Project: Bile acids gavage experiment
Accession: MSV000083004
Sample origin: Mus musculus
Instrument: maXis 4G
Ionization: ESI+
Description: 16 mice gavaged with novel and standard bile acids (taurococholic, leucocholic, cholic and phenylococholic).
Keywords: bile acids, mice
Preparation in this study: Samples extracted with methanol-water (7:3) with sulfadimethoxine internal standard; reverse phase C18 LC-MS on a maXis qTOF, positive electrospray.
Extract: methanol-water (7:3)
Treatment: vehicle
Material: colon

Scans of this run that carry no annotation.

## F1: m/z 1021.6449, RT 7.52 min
top (50-100%)	496.339
high (15-50%)	497.341,355.320,492.344,341.302,526.315,421.268,478.326
mid (4-15%)	493.338,527.320

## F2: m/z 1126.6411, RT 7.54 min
top (50-100%)	526.315,341.303
high (15-50%)	527.319,508.301,106.050
mid (4-15%)	342.321,354.306,598.390,342.298,599.383

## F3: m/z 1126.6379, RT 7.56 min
top (50-100%)	526.314
high (15-50%)	341.303,527.315,598.390,421.273
mid (4-15%)	508.302,106.051,342.311,524.365,599.388

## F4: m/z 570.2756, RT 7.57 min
top (50-100%)	483.243,465.232
high (15-50%)	130.086,341.306,124.936,466.244,484.251,513.297
mid (4-15%)	184.071,367.313

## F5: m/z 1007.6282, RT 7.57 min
top (50-100%)	482.322
high (15-50%)	341.302,526.305,483.324,464.309,342.303
mid (4-15%)	548.290,421.268,508.302,484.322

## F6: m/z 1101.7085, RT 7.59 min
top (50-100%)	576.399
high (15-50%)	577.404,548.294,576.315
mid (4-15%)	526.311,341.301,578.412,570.281,508.300,571.274

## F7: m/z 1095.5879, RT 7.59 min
top (50-100%)	570.274
high (15-50%)	526.306,571.290,548.291
mid (4-15%)	576.429,538.370,572.269,560.370,496.334,341.299

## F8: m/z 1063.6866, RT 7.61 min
top (50-100%)	538.384
high (15-50%)	548.292,526.314,539.388,341.304
mid (4-15%)	421.270,508.309,104.109,540.394,527.313

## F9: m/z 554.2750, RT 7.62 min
top (50-100%)	367.320
high (15-50%)	293.284,341.306,368.321,155.013
mid (4-15%)	447.290,184.072,173.021,380.319,287.954

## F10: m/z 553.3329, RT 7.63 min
top (50-100%)	367.320
high (15-50%)	184.072,173.022,98.985,368.319,155.010,285.962,341.304,380.309
mid (4-15%)	135.114

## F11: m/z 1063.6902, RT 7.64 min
top (50-100%)	538.385
high (15-50%)	548.292,539.382,526.315,341.299,549.289,184.076
mid (4-15%)	527.332,552.329,421.262

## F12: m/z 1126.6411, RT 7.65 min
top (50-100%)	526.313,341.303
high (15-50%)	508.299,527.316,421.269,106.051
mid (4-15%)	342.310,422.275,509.307,260.050

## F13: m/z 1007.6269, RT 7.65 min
top (50-100%)	482.323,341.303,526.315
high (15-50%)	548.292,342.308,508.305,421.268,483.321
mid (4-15%)	422.275,464.304

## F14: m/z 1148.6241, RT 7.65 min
top (50-100%)	548.294
high (15-50%)	549.304,623.318,526.309,548.221
mid (4-15%)	624.370,461.261,341.302,624.308,508.316

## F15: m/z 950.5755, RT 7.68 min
top (50-100%)	341.304
high (15-50%)	526.309,342.314,421.269,260.055,508.305,106.051
mid (4-15%)	527.303,548.296,546.351

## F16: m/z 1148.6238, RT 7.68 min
top (50-100%)	548.295
high (15-50%)	623.317,549.298,624.315
mid (4-15%)	526.306,443.235,552.329,106.049,341.300,421.274

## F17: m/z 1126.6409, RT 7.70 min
top (50-100%)	526.312
high (15-50%)	341.302,527.315,508.302
mid (4-15%)	421.270,106.051,342.305,528.318,509.294,354.299

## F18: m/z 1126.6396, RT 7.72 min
top (50-100%)	526.312
high (15-50%)	341.304,527.317,508.299,421.267,342.308
mid (4-15%)	106.051,528.319,509.303,422.272

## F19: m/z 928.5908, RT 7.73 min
top (50-100%)	341.302
high (15-50%)	526.308,106.050,342.305,508.307,421.264
mid (4-15%)	260.054,422.282,527.310,354.307

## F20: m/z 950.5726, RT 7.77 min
top (50-100%)	341.303
high (15-50%)	526.311,421.272,548.288,106.051,508.299,342.305
mid (4-15%)	422.271,549.306,260.055

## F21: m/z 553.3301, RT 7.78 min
top (50-100%)	367.320,184.074,368.324
high (15-50%)	173.022,98.982,109.101,155.010
mid (4-15%)	341.300,95.086,293.287

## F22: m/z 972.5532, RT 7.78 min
top (50-100%)	548.293
high (15-50%)	549.296
mid (4-15%)	526.308,207.997,570.273,483.250,341.308,461.261,546.355,421.261

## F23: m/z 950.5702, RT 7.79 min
top (50-100%)	341.303
high (15-50%)	526.314,421.265,508.303,106.051,342.305
mid (4-15%)	527.318,570.279,354.295,422.274

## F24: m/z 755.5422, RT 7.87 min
top (50-100%)	184.073,401.264
high (15-50%)	377.265,402.265
mid (4-15%)	378.268,403.266,185.081,401.210
low (0-4%)	146.982

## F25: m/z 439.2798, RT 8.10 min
top (50-100%)	155.010,98.986,313.272,183.040
high (15-50%)	127.016
mid (4-15%)	314.275,239.233,201.051,112.998,169.026

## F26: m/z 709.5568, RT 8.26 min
top (50-100%)	353.265,379.281
high (15-50%)	354.270,380.286
mid (4-15%)	184.072
low (0-4%)	381.281

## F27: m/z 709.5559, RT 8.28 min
top (50-100%)	353.265,379.280
high (15-50%)	380.283
mid (4-15%)	354.268,351.228
low (0-4%)	184.075

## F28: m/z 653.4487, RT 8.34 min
top (50-100%)	349.208
high (15-50%)	350.214
mid (4-15%)	353.265
low (0-4%)	193.082,349.145,351.218,146.982

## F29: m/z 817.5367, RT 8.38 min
top (50-100%)	169.026
high (15-50%)	461.261,184.073,409.269
mid (4-15%)	462.268,297.277,113.002,170.030,148.998,410.278

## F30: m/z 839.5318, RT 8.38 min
top (50-100%)	483.244,431.251
high (15-50%)	484.248,432.256
mid (4-15%)	509.258,487.280,433.260,485.250,184.072
low (0-4%)	510.267

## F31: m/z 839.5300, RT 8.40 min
top (50-100%)	483.245,431.252
high (15-50%)	484.247
mid (4-15%)	509.263,432.255,184.071,487.281,510.268,437.199,433.257

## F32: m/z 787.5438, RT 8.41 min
top (50-100%)	431.252,184.073
high (15-50%)	432.253,453.234
mid (4-15%)	429.297,509.257,454.238,433.271,483.244,430.296

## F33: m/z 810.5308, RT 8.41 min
top (50-100%)	453.234
high (15-50%)	184.074,454.236
mid (4-15%)	146.982,483.243,455.246,421.210,625.516
low (0-4%)	749.504,808.577

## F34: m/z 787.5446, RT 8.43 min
top (50-100%)	184.072,431.252
high (15-50%)	453.233
mid (4-15%)	432.254,454.233,185.077,429.296,509.257,455.250,191.009

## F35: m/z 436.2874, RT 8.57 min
top (50-100%)	113.001,169.025
mid (4-15%)	98.984,313.267,183.040,127.015,109.104,155.006,274.079,209.081

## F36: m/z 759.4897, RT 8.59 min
top (50-100%)	453.232,184.072
high (15-50%)	454.237
mid (4-15%)	421.204,455.246
low (0-4%)	185.077

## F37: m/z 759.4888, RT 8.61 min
top (50-100%)	453.233,184.072
high (15-50%)	454.235
mid (4-15%)	455.242,421.205
low (0-4%)	146.981,502.324

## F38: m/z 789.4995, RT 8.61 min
top (50-100%)	483.242,184.072
high (15-50%)	479.248,484.244,481.263
mid (4-15%)	405.298,480.249,185.076,431.248,437.197

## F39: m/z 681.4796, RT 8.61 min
top (50-100%)	375.226,351.222
high (15-50%)	376.226,339.283
mid (4-15%)	352.229,367.282,214.141,377.223
low (0-4%)	124.934,340.276

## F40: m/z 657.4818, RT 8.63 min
top (50-100%)	339.284
high (15-50%)	351.223,340.287
mid (4-15%)	352.228
low (0-4%)	341.290

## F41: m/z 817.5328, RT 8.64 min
top (50-100%)	169.026
high (15-50%)	184.071
mid (4-15%)	409.270,297.274,112.999,170.029,239.235,97.104
low (0-4%)	411.280

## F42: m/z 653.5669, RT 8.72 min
top (50-100%)	339.284
high (15-50%)	337.269
mid (4-15%)	340.288,338.270

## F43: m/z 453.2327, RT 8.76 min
top (50-100%)	453.230,421.207,156.965
high (15-50%)	196.993,113.001,124.937,422.206,169.026,155.956
mid (4-15%)	187.943

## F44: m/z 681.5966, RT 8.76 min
top (50-100%)	365.301
high (15-50%)	339.286,366.305
mid (4-15%)	363.286,340.292,337.269,364.289
low (0-4%)	377.241,367.307

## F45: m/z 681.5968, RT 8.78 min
top (50-100%)	365.299
high (15-50%)	339.284,366.303,363.285
mid (4-15%)	340.289,364.288,367.307

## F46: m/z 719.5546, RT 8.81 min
top (50-100%)	377.240,184.073
high (15-50%)	365.302,363.288,378.240,425.285,481.304
mid (4-15%)	364.287,185.076,426.286

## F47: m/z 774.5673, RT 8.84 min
top (50-100%)	431.251,146.981,184.073
high (15-50%)	628.516,432.254,774.570,629.516
mid (4-15%)	100.115,595.483,133.089

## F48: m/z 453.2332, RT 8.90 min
top (50-100%)	421.204,453.231,156.964
high (15-50%)	124.937,196.994,113.001,169.029,187.943
mid (4-15%)	155.955,422.219

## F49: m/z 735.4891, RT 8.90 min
top (50-100%)	453.232
high (15-50%)	184.071,454.236
mid (4-15%)	421.208,455.242,377.241

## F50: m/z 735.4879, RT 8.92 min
top (50-100%)	184.073,453.230
high (15-50%)	381.294,454.236
mid (4-15%)	377.246,365.305,391.299,377.152,421.204,363.282

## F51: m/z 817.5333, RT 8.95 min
top (50-100%)	184.073,169.026
mid (4-15%)	409.271,113.002,185.075,461.257,111.118,457.267,89.064,133.084

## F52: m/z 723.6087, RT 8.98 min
top (50-100%)	184.074
high (15-50%)	365.308
mid (4-15%)	366.304,363.302,381.295,365.262,181.078,521.216,319.197,209.080

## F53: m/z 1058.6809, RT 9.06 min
top (50-100%)	572.524
high (15-50%)	573.525
mid (4-15%)	554.512,574.529,555.519

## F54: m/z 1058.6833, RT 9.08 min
top (50-100%)	572.522
high (15-50%)	573.525,554.511
mid (4-15%)	574.535,555.516,282.275,163.062
low (0-4%)	734.575,344.282

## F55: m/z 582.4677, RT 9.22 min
top (50-100%)	368.352,395.354
high (15-50%)	184.073,311.293,369.360,123.117
mid (4-15%)	396.356,379.258,370.358,155.007

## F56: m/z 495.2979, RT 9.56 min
top (50-100%)	495.298
high (15-50%)	156.964,465.234,184.071
mid (4-15%)	466.247,138.065,124.938,185.090,114.059,137.100

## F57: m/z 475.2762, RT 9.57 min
top (50-100%)	305.131,361.191,249.066
high (15-50%)	362.192,135.004,306.133,475.275
mid (4-15%)	291.109,341.304,209.017

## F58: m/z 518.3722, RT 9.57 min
top (50-100%)	361.193
high (15-50%)	417.253,305.128,362.194
mid (4-15%)	473.319,306.133,249.062,418.255
low (0-4%)	250.068,453.247

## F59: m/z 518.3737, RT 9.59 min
top (50-100%)	361.193,417.257
high (15-50%)	305.130,362.195
mid (4-15%)	473.318,418.259,453.229,306.137,135.002,249.069

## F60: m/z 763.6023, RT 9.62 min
top (50-100%)	184.073
mid (4-15%)	133.086,185.078,145.122,191.130,393.294,103.077
low (0-4%)	89.061,123.045,205.137
